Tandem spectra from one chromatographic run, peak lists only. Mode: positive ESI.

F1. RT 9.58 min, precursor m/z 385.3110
383.280 (100), 236.141 (39), 290.837 (39), 383.241 (37), 135.118 (34), 147.122 (33), 188.155 (31), 383.172 (31), 341.193 (30), 187.148 (28), 232.028 (24), 88.044 (24), 123.112 (23), 116.114 (22)

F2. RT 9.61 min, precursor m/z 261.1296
261.129 (100), 135.066 (8), 120.085 (8), 163.072 (7), 90.975 (5)

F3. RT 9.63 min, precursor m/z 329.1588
329.154 (100), 327.215 (18), 230.253 (16), 270.111 (13), 137.120 (11), 109.096 (10), 239.230 (9), 270.174 (9), 125.097 (9), 97.101 (8), 174.996 (8), 211.141 (8), 176.982 (6), 313.272 (6)

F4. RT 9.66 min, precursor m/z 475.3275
98.983 (100), 472.332 (44), 473.311 (28), 473.271 (19), 435.361 (18), 363.161 (9), 457.332 (9), 313.272 (8), 223.124 (6), 239.230 (6), 431.345 (6), 267.173 (6), 459.290 (6), 115.076 (6)

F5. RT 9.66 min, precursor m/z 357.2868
355.251 (100), 215.178 (86), 193.120 (74), 348.710 (69), 105.070 (66), 261.178 (62), 268.297 (62), 266.252 (59), 161.132 (57), 341.306 (57), 95.082 (52), 247.162 (48), 158.100 (47), 207.087 (47)

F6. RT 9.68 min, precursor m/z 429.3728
429.374 (100), 427.302 (54), 165.089 (49), 219.142 (9), 177.090 (9), 205.121 (8), 164.085 (7), 289.210 (6), 109.099 (6), 163.111 (6), 401.349 (5), 191.107 (5), 201.112 (5), 233.147 (4)

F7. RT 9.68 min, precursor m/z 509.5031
509.505 (100), 282.280 (44), 254.246 (32), 310.301 (19), 299.298 (18), 271.275 (15), 283.261 (14), 255.248 (13), 256.271 (13), 281.292 (9), 226.219 (9), 205.111 (7), 281.205 (7), 385.226 (7)

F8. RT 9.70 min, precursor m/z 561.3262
561.327 (100), 559.380 (80), 559.520 (11), 124.082 (10), 282.291 (10), 310.316 (8), 123.113 (7), 157.100 (6), 205.135 (5), 475.400 (5), 527.356 (5), 193.197 (5), 250.256 (5), 389.249 (5)

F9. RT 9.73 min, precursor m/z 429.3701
429.374 (100), 165.090 (71), 427.304 (42), 163.110 (19), 177.091 (15), 137.097 (11), 201.123 (10), 149.094 (8), 95.081 (7), 219.137 (7), 145.104 (7), 162.067 (7), 411.329 (6), 135.110 (6)

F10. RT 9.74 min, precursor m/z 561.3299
559.378 (100), 561.325 (86), 282.281 (30), 124.088 (21), 559.527 (19), 310.314 (16), 515.310 (10), 546.518 (10), 415.096 (9), 163.071 (7), 140.045 (7), 319.049 (6), 98.986 (6), 125.090 (6)

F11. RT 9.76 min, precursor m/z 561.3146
559.385 (100), 124.089 (15), 559.332 (12), 559.527 (10), 310.309 (8), 282.288 (6), 515.320 (5), 558.850 (5), 284.300 (5), 357.356 (5), 143.102 (4), 545.555 (4), 559.083 (4), 226.115 (4)

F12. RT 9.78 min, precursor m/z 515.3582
515.352 (100), 512.365 (8), 469.332 (7), 512.516 (6), 513.523 (5), 159.122 (5), 93.068 (5), 84.043 (4), 135.081 (4), 501.452 (4), 134.078 (3), 513.345 (3), 316.265 (3), 455.260 (3)

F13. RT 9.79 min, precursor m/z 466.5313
466.534 (100), 239.152 (7), 133.086 (6), 464.306 (6), 464.213 (6), 421.348 (5), 320.267 (5), 240.264 (4), 99.117 (4), 406.329 (4), 85.105 (4), 158.115 (4), 407.290 (3), 239.088 (3)

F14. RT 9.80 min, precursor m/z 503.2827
503.280 (100), 501.341 (19), 457.271 (10), 438.326 (9), 298.080 (8), 162.146 (7), 501.298 (6), 244.130 (6), 369.230 (5), 372.242 (5), 418.983 (5), 206.104 (4), 329.731 (4), 399.238 (4)

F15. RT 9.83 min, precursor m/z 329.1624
283.146 (100), 327.279 (61), 327.373 (53), 327.214 (50), 165.106 (48), 231.138 (40), 268.116 (39), 264.160 (37), 313.264 (29)

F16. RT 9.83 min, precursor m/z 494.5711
98.981 (100), 435.353 (34), 476.464 (19), 87.043 (16), 285.819 (15), 315.223 (15), 242.270 (15), 436.377 (15), 203.126 (14), 81.067 (14), 116.995 (14), 336.797 (12), 434.113 (12), 449.345 (12)

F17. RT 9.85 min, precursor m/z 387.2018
387.197 (100), 385.256 (21), 339.342 (9), 296.332 (7), 91.055 (5), 98.983 (5), 349.146 (4), 221.115 (4), 301.206 (4), 339.057 (3), 283.144 (3), 297.331 (3), 372.222 (3)

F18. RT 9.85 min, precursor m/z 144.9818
121.965 (100), 144.980 (24), 131.959 (18), 133.958 (5)

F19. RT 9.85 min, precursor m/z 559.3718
559.379 (100), 124.085 (14), 557.486 (10), 515.320 (9), 556.399 (8), 83.086 (6), 233.164 (6), 165.092 (5), 231.230 (5), 140.043 (5), 211.117 (5), 541.134 (5), 88.043 (5), 515.248 (5)

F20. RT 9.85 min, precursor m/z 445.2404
445.238 (100), 443.293 (29), 443.336 (19), 399.228 (15), 353.222 (6), 227.195 (5), 195.134 (5), 118.084 (4), 239.150 (4), 249.135 (4), 425.267 (4), 442.355 (4), 174.142 (3), 427.281 (3)

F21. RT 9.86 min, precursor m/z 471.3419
81.070 (100), 469.543 (96), 468.280 (81), 468.442 (66), 283.176 (55), 287.197 (53), 414.156 (51), 147.114 (49), 427.275 (47), 469.311 (47), 303.276 (40), 469.233 (38)

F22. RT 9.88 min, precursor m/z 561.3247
561.328 (100), 559.382 (83), 457.273 (7), 282.282 (7), 101.097 (6), 401.269 (5), 151.115 (5), 175.153 (5), 124.087 (5), 263.236 (5), 284.164 (5), 559.522 (5), 117.091 (4), 183.069 (4)

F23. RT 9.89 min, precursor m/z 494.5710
494.564 (100), 98.982 (23), 175.144 (15), 457.341 (14), 267.171 (10), 477.845 (10), 147.117 (10), 133.083 (8), 353.268 (8), 242.281 (8), 375.236 (8), 85.102 (7), 189.090 (7), 437.220 (7)

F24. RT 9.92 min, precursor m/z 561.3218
561.321 (100), 559.381 (71), 559.518 (24), 124.088 (20), 515.313 (11), 559.129 (8), 559.307 (8), 264.270 (7), 282.273 (6), 382.188 (6), 253.135 (5), 149.137 (5), 183.142 (4), 386.284 (4)

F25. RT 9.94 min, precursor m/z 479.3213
479.321 (100), 98.982 (74), 267.160 (16), 435.348 (15), 471.229 (12), 123.104 (12), 124.937 (11), 87.045 (11), 311.136 (10), 159.116 (9), 476.296 (9), 418.301 (9), 195.126 (8), 283.185 (8)

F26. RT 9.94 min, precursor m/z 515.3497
469.318 (100), 513.343 (66), 206.092 (59), 411.278 (59), 177.115 (58), 151.151 (53), 187.075 (53), 80.052 (51), 242.066 (51), 118.094 (47), 512.523 (47), 205.040 (46), 283.256 (44), 445.169 (37)

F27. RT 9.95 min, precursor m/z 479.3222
479.324 (100), 98.985 (38), 87.040 (8), 97.100 (8), 415.320 (8), 308.293 (8), 435.354 (7), 142.947 (7), 312.140 (7), 183.118 (6), 226.148 (6), 421.225 (6), 252.862 (5), 464.429 (4)

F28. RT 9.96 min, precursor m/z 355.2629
355.259 (100), 227.181 (17), 145.098 (15), 221.154 (13), 199.143 (12), 171.116 (11), 275.191 (10), 119.084 (9), 261.182 (9), 213.154 (8), 161.126 (8), 276.190 (7), 186.188 (6), 147.115 (6)

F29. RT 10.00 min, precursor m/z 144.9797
121.966 (100), 144.982 (28), 131.960 (18), 123.962 (3)

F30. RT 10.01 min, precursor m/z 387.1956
387.199 (100), 385.258 (33), 341.191 (22), 296.333 (11), 283.147 (9), 283.096 (7), 385.204 (7), 89.058 (6), 216.924 (6), 91.054 (5), 133.084 (5), 198.114 (5), 264.146 (4), 320.110 (4)

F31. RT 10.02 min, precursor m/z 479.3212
479.321 (100), 98.983 (28), 267.169 (19), 435.367 (11), 311.127 (7), 228.092 (7), 446.945 (7), 118.971 (6), 197.123 (6), 101.096 (5), 436.372 (5), 418.855 (5), 133.084 (4), 183.099 (4)

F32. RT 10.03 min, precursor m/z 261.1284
252.741 (100), 181.009 (90), 259.126 (62), 98.033 (57), 90.977 (45)

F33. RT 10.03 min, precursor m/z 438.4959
98.983 (100), 438.501 (53), 435.284 (8), 116.994 (7), 204.069 (5), 372.969 (5), 217.102 (5), 408.357 (4), 436.435 (4), 214.253 (4), 100.986 (4), 200.202 (4), 87.041 (4), 203.135 (4)

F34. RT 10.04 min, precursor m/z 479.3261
479.326 (100), 98.982 (30), 435.357 (9), 462.156 (7), 477.305 (5), 301.124 (4), 312.024 (4), 116.992 (4), 157.120 (4), 237.108 (4), 433.367 (4), 436.368 (4), 268.174 (3), 262.224 (3)

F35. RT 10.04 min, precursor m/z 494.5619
494.568 (100), 98.983 (13), 492.540 (10), 179.145 (8), 437.198 (7), 437.166 (6), 82.945 (6), 111.117 (6), 491.321 (5), 175.145 (5), 204.136 (5), 210.112 (5), 479.391 (5), 487.801 (5)

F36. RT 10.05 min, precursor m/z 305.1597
303.147 (100), 303.171 (89), 303.091 (60), 212.237 (57)

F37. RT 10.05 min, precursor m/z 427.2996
427.305 (100), 175.138 (18), 165.089 (15), 425.324 (11), 393.237 (10), 173.132 (9), 425.504 (8), 425.469 (8), 99.042 (8), 424.448 (8), 190.901 (7), 425.030 (7), 90.976 (7), 255.237 (7)

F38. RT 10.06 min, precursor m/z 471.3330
471.329 (100), 468.548 (14), 468.491 (8), 250.313 (7), 302.971 (7), 412.419 (7), 408.238 (6), 427.266 (6), 246.065 (4), 469.295 (4), 469.343 (4), 469.376 (4)

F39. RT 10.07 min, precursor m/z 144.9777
121.964 (100), 144.981 (51), 131.962 (21), 104.974 (3)

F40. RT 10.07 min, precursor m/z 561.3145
559.383 (100), 559.516 (24), 515.314 (12), 124.089 (7), 516.318 (6), 116.998 (5), 425.310 (5), 418.134 (4), 90.973 (4), 558.892 (4), 199.145 (4), 512.460 (4), 244.977 (4), 413.383 (4)

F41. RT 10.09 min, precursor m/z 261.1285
261.130 (100), 133.978 (7)

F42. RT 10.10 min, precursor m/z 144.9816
121.965 (100), 144.982 (33), 131.960 (21), 102.058 (4), 122.966 (2)

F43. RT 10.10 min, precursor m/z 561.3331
561.326 (100), 559.383 (85), 559.515 (36), 124.085 (11), 310.306 (10), 282.286 (7), 558.367 (6), 515.313 (6), 558.413 (6), 155.108 (5), 321.141 (5), 429.255 (5), 115.077 (5), 130.065 (5)

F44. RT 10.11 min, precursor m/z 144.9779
121.965 (100), 144.980 (35), 131.960 (14)

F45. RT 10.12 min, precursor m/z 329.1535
329.156 (100), 283.146 (13), 239.126 (9), 240.188 (9), 253.279 (7), 230.072 (6), 327.210 (5)

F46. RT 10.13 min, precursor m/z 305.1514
305.155 (100), 303.309 (6), 303.105 (5), 145.081 (5), 303.138 (5)

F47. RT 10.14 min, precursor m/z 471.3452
468.543 (100), 147.122 (48), 376.029 (48), 179.070 (36), 87.046 (35), 468.481 (35), 453.311 (33), 401.961 (31), 84.079 (29), 332.999 (29), 468.265 (29), 469.234 (26), 413.280 (23), 428.289 (23)

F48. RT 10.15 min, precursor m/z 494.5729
405.796 (100), 478.976 (79), 435.272 (74), 451.986 (71), 453.320 (71), 190.867 (68), 270.319 (68), 349.162 (68), 133.825 (66), 163.146 (66), 216.921 (66), 448.259 (66), 481.303 (63), 80.934 (61)

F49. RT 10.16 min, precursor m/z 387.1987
387.198 (100), 385.253 (42), 385.283 (19), 296.329 (10), 203.096 (6), 338.375 (6), 371.169 (5), 341.196 (5), 216.929 (4), 319.221 (4), 384.280 (4), 186.123 (4), 193.074 (3), 338.300 (3)

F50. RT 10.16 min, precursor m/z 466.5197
185.196 (100), 246.229 (70), 179.080 (65), 227.202 (65), 283.257 (65), 258.847 (57), 464.511 (57), 97.104 (53), 214.247 (47), 397.021 (45), 407.234 (45), 411.361 (45), 242.278 (43)

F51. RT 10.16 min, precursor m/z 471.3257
471.326 (100), 468.546 (14), 469.334 (12), 94.071 (8), 177.112 (7), 379.802 (5), 469.402 (5), 205.081 (4), 469.531 (4), 141.125 (4), 408.243 (4), 438.899 (4), 429.027 (4)

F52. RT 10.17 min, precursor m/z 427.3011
427.306 (100), 337.103 (9), 165.087 (8), 217.156 (7), 321.233 (7), 149.133 (6), 198.012 (5), 379.314 (5), 408.207 (4), 425.207 (4)

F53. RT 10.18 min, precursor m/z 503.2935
501.356 (100), 457.286 (73), 109.025 (49), 417.246 (44), 243.131 (43), 136.059 (39), 458.256 (39), 169.087 (37), 458.286 (34), 441.156 (33), 183.057 (29), 349.321 (29), 458.347 (29), 501.084 (28)

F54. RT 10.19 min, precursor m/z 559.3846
559.386 (100), 515.314 (12), 556.489 (10), 557.362 (8), 557.420 (8), 203.129 (6), 331.177 (5), 321.858 (5), 503.299 (5), 516.324 (5), 308.181 (5), 306.157 (5), 469.308 (5), 557.534 (5)

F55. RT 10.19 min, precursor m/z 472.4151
398.222 (100), 85.101 (85), 159.117 (79), 113.055 (76), 163.093 (73), 469.201 (70), 105.067 (64), 455.001 (64), 466.904 (61), 470.396 (61), 258.818 (58), 385.218 (55), 245.157 (52), 391.112 (52)

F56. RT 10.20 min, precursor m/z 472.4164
472.415 (100), 412.353 (19), 470.398 (17), 105.068 (17), 326.159 (14), 241.189 (13), 395.372 (13), 424.273 (13), 469.550 (13), 396.379 (12), 469.237 (12)

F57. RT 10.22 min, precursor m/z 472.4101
411.373 (100), 83.084 (84), 163.060 (74), 425.325 (71), 412.120 (68), 427.200 (68), 118.065 (66), 269.156 (63), 173.127 (61), 405.174 (61), 118.092 (53), 428.305 (53), 453.381 (50), 412.352 (45)

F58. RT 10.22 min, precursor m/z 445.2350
445.237 (100), 443.333 (25), 443.292 (16), 400.258 (8), 341.201 (8), 428.034 (5), 256.237 (4), 399.229 (4), 400.228 (4)

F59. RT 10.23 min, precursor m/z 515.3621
513.334 (100), 468.831 (65), 254.241 (59), 283.267 (47), 512.521 (36), 512.397 (34), 513.521 (34), 469.306 (33), 512.151 (31)

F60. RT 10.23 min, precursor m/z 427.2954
175.159 (100), 207.097 (91), 394.403 (77), 381.253 (75), 383.286 (55), 422.199 (52), 181.086 (50), 425.483 (50), 383.238 (48), 423.164 (48), 424.651 (43), 347.672 (41), 425.239 (39), 425.377 (39)

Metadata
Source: Homo sapiens
MS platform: maXis impact HD
This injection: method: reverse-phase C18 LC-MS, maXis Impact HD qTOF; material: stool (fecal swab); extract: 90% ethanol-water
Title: American Gut Phase 1 - Metabolomics
